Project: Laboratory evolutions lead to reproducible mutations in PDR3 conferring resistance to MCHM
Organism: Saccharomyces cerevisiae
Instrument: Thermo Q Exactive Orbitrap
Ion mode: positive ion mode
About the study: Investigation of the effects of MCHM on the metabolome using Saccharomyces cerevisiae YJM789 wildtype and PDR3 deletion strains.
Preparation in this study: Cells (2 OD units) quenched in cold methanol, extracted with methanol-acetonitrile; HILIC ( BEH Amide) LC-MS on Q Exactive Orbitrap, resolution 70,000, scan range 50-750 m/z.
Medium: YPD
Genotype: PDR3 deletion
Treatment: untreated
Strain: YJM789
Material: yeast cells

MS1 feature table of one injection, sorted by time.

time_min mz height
3.11 134.530 1.1e6
3.11 112.517 1.0e6
3.11 121.024 9.9e5
3.11 113.519 9.8e5
3.11 92.504 9.7e5
3.11 199.016 8.6e5
3.11 142.991 8.4e5
3.11 227.010 7.8e5
3.11 117.960 7.7e5
3.11 145.955 7.1e5
3.11 152.047 6.3e5
3.11 410.522 6.1e5
3.11 334.912 6.0e5
3.11 501.578 6.0e5
3.11 143.981 5.9e5
3.11 200.013 5.9e5
3.11 184.018 5.7e5
3.11 203.992 5.5e5
3.11 230.005 5.1e5
3.11 92.007 5.1e5
3.11 70.992 5.1e5
3.11 209.013 4.7e5
3.11 144.957 4.6e5
3.11 187.981 4.5e5
3.11 108.518 4.4e5
3.11 302.921 4.4e5
3.11 289.889 3.8e5
3.11 139.496 3.6e5
3.11 154.501 3.6e5
3.11 236.948 3.5e5
3.11 207.477 3.4e5
3.11 215.984 3.2e5
3.11 169.484 3.2e5
3.11 159.987 2.8e5
3.11 306.892 2.7e5
3.11 279.970 2.5e5
3.11 114.517 2.5e5
3.11 125.973 2.0e5
3.11 57.046 2.0e5
3.11 280.893 1.8e5
3.11 380.337 1.7e5
3.11 118.123 1.7e5
3.11 278.897 1.4e5
3.13 99.014 2.1e6
3.13 153.994 1.9e6
3.13 89.009 1.6e6
3.13 98.014 1.5e6
3.13 130.035 5.2e5
3.13 385.693 4.7e5
3.13 140.962 4.5e5
3.13 222.017 3.5e5
3.13 332.911 3.5e5
3.13 234.132 3.4e5
3.13 195.020 2.9e5
3.13 115.058 2.9e5
3.13 199.996 2.8e5
3.13 92.005 2.5e5
3.13 262.173 2.2e5
3.13 256.176 1.9e5
3.14 328.916 2.4e6
3.14 110.024 1.9e6
3.14 138.996 1.7e6
3.14 108.016 1.5e6
3.14 97.515 1.2e6
3.14 257.465 1.1e6
3.14 287.889 9.0e5
3.14 99.010 8.8e5
3.14 186.957 8.3e5
3.14 110.026 5.6e5
3.14 112.967 5.3e5
3.14 180.022 5.2e5
3.14 97.969 5.1e5
3.14 157.006 4.9e5
3.14 326.920 3.9e5
3.14 197.013 3.6e5
3.14 119.025 3.6e5
3.14 327.919 3.5e5
3.14 223.015 3.3e5
3.14 72.938 3.2e5
3.14 185.964 3.1e5
3.14 96.961 2.7e5
3.14 131.975 2.4e5
3.14 200.996 2.3e5
3.14 125.530 2.1e5
3.14 178.562 1.9e5
3.14 173.996 1.9e5
3.14 103.132 1.8e5
3.14 253.963 1.8e5
3.14 211.004 1.3e5
3.15 115.558 1.8e6
3.15 147.072 1.7e6
3.15 94.544 1.6e6
3.15 296.966 1.6e6
3.15 95.546 1.5e6
3.15 124.042 1.4e6
3.15 110.009 1.2e6
3.15 74.033 1.2e6
3.15 141.051 1.1e6
3.15 74.531 1.1e6
3.15 115.059 1.0e6
3.15 104.547 8.4e5
3.15 82.014 8.1e5
3.15 122.521 7.9e5
3.15 83.537 7.9e5
3.15 103.051 7.8e5
3.15 104.049 7.6e5
3.15 169.046 7.4e5
3.15 129.959 7.3e5
3.15 53.019 7.0e5
3.15 172.957 6.8e5
3.15 243.018 6.2e5
3.15 92.041 5.7e5
3.15 194.060 5.5e5
3.15 255.939 5.4e5
3.15 203.007 5.3e5
3.15 304.892 4.4e5
3.15 74.034 4.4e5
3.15 137.526 4.1e5
3.15 211.068 4.0e5
3.15 139.963 3.7e5
3.15 299.913 3.1e5
3.15 244.024 2.8e5
3.15 276.897 2.6e5
3.15 280.993 2.0e5
3.15 87.005 1.7e5
3.15 251.192 1.5e5
3.17 415.854 1.0e6
3.17 555.595 8.9e5
3.17 168.484 4.1e5
3.17 83.040 3.4e5
3.17 172.039 2.7e5
3.17 298.965 2.4e5
3.17 278.196 1.8e5
3.18 169.978 2.4e6
3.18 110.025 1.4e6
3.18 88.510 1.3e6
3.18 111.969 4.0e5
3.18 235.170 3.2e5
3.18 247.130 3.1e5
3.18 247.944 2.8e5
3.18 206.127 2.6e5
3.18 196.994 2.5e5
3.18 128.951 2.4e5
3.18 182.979 2.1e5
3.18 181.993 2.0e5
3.18 276.181 1.9e5
3.18 123.081 1.5e5
3.19 190.112 1.5e6
3.19 524.882 5.1e5
3.19 336.910 4.6e5
3.19 249.458 4.3e5
3.19 119.014 4.1e5
3.19 160.965 3.9e5
3.19 110.027 2.6e5
3.19 188.458 2.0e5
3.19 307.083 1.9e5
3.19 285.457 1.5e5
3.21 103.508 1.6e6
3.21 93.505 1.1e6
3.21 104.508 1.1e6
3.21 94.503 8.0e5
3.21 149.953 7.0e5
3.21 235.640 6.8e5
3.21 251.167 5.9e5
3.21 175.492 5.6e5
3.21 162.985 5.5e5
3.21 192.124 5.4e5
3.21 408.543 4.6e5
3.21 95.502 4.5e5
3.21 115.517 4.4e5
3.21 114.519 4.3e5
3.21 167.780 4.2e5
3.21 164.982 3.9e5
3.21 209.986 3.8e5
3.21 151.950 3.6e5
3.21 237.020 3.5e5
3.21 177.780 2.9e5
3.21 317.507 2.1e5
3.21 131.022 1.9e5
3.22 130.522 1.6e6
3.22 110.017 1.2e6
3.22 91.024 1.0e6
3.22 143.091 7.5e5
3.22 223.161 4.0e5
3.22 284.172 3.7e5
3.22 149.110 2.9e5
3.22 257.179 2.8e5
3.22 154.967 2.3e5
3.22 549.247 2.3e5
3.22 153.011 2.2e5
3.22 147.971 2.2e5
3.22 83.071 1.9e5
3.22 84.045 1.6e5
3.22 129.103 1.3e5
3.23 199.132 1.4e6
3.23 208.653 1.0e6
3.23 280.812 1.0e6
3.23 194.650 8.2e5
3.23 175.583 7.3e5
3.23 213.135 4.6e5
